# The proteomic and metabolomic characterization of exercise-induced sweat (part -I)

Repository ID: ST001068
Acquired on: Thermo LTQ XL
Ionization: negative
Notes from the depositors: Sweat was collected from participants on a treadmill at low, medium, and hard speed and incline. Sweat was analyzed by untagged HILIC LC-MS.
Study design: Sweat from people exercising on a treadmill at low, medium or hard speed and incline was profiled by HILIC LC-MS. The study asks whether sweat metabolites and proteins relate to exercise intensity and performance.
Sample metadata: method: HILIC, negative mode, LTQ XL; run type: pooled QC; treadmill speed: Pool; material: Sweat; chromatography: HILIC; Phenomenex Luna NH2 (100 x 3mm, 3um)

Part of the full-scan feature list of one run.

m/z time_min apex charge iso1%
100.961 17.47 3.7e4 - -
100.961 17.56 4.6e4 - -
193.054 17.56 2.6e4 - -
135.030 17.59 2.8e4 - -
129.056 17.60 3.5e4 - -
186.810 17.64 3.2e4 - -
257.070 17.67 4.5e4 - -
186.807 17.72 2.7e4 - -
129.056 17.72 3.4e4 - -
128.960 17.80 4.1e4 - -
129.056 17.81 2.8e4 - -
128.960 17.84 4.6e4 - -
129.056 17.86 3.4e4 - -
128.960 17.99 3.8e4 - -
100.961 18.11 4.7e4 - -
166.016 18.12 3.1e4 - -
193.055 18.12 2.1e4 - -
257.070 18.14 4.4e4 - -
128.960 18.17 3.4e4 - -
129.056 18.31 3.5e4 - -
257.070 18.37 4.5e4 - -
100.961 18.39 3.9e4 - -
128.960 18.41 4.1e4 - -
186.819 18.47 2.4e4 - -
144.992 18.49 2.0e4 - -
129.057 18.53 3.4e4 - -
257.070 18.54 4.6e4 - -
100.961 18.56 4.1e4 - -
186.795 18.62 3.6e4 - -
129.056 18.65 3.6e4 - -
186.803 18.66 2.6e4 - -
193.053 18.74 2.5e4 - -
129.056 18.82 2.3e4 - -
257.070 18.83 4.5e4 - -
128.960 18.89 3.8e4 - -
129.056 18.92 3.9e4 - -
186.802 18.93 3.5e4 - -
121.031 19.00 2.6e4 - -
100.961 19.03 4.3e4 - -
186.810 19.05 3.5e4 - -
129.056 19.09 3.2e4 - -
100.961 19.10 3.5e4 - -
193.054 19.11 3.1e4 - -
186.801 19.12 2.8e4 - -
121.030 19.12 2.1e4 - -
128.960 19.17 4.0e4 - -
137.010 19.19 2.6e4 - -
129.056 19.24 3.0e4 - -
186.814 19.28 3.6e4 - -
166.015 19.29 2.7e4 - -
186.815 19.31 3.8e4 - -
186.798 19.31 3.6e4 - -
100.961 19.47 4.0e4 - -
186.806 19.49 3.2e4 - -
121.031 19.51 2.2e4 - -
129.057 19.52 2.8e4 - -
129.056 19.57 2.7e4 - -
193.054 19.60 2.9e4 - -
129.056 19.66 2.4e4 - -
193.054 19.68 2.7e4 - -
186.797 19.72 2.9e4 - -
186.817 19.75 2.7e4 - -
129.057 19.78 2.6e4 - -
257.070 19.81 4.5e4 - -
129.056 19.85 2.3e4 - -
128.960 19.88 4.9e4 - -
186.817 19.89 2.4e4 - -
257.070 19.95 4.5e4 - -
193.054 19.99 2.3e4 - -
129.057 20.02 3.2e4 - -
100.961 20.02 4.1e4 - -
129.056 20.08 2.8e4 - -
186.804 20.15 4.4e4 - -
186.785 20.20 2.3e4 - -
186.804 20.23 2.3e4 - -
128.960 20.26 3.6e4 - -
129.056 20.26 3.2e4 - -
186.801 20.27 2.3e4 - -
129.056 20.39 2.5e4 - -
186.802 20.56 3.5e4 - -
129.056 20.57 3.4e4 - -
128.960 20.58 3.8e4 - -
100.961 20.60 3.3e4 - -
186.811 20.60 2.6e4 - -
193.054 20.60 3.5e4 - -
186.817 20.61 2.8e4 - -
100.962 20.67 4.2e4 - -
129.056 20.67 3.8e4 - -
186.776 20.71 1.9e4 - -
193.054 20.73 3.1e4 - -
257.070 20.83 4.7e4 - -
128.960 20.83 3.7e4 - -
100.961 20.83 3.5e4 - -
129.056 20.88 2.3e4 - -
193.054 20.90 2.2e4 - -
128.960 20.93 3.6e4 - -
193.054 20.95 2.4e4 - -
193.054 21.03 2.1e4 - -
128.960 21.03 3.5e4 - -
129.056 21.06 2.6e4 - -
100.961 21.06 4.2e4 - -
186.817 21.09 3.1e4 - -
128.960 21.13 4.7e4 - -
257.069 21.18 4.3e4 - -
129.056 21.18 2.7e4 - -
186.809 21.21 2.1e4 - -
129.056 21.30 2.7e4 - -
257.070 21.30 4.6e4 - -
193.055 21.33 3.4e4 - -
186.829 21.33 2.6e4 - -
186.804 21.40 2.5e4 - -
129.056 21.43 2.5e4 - -
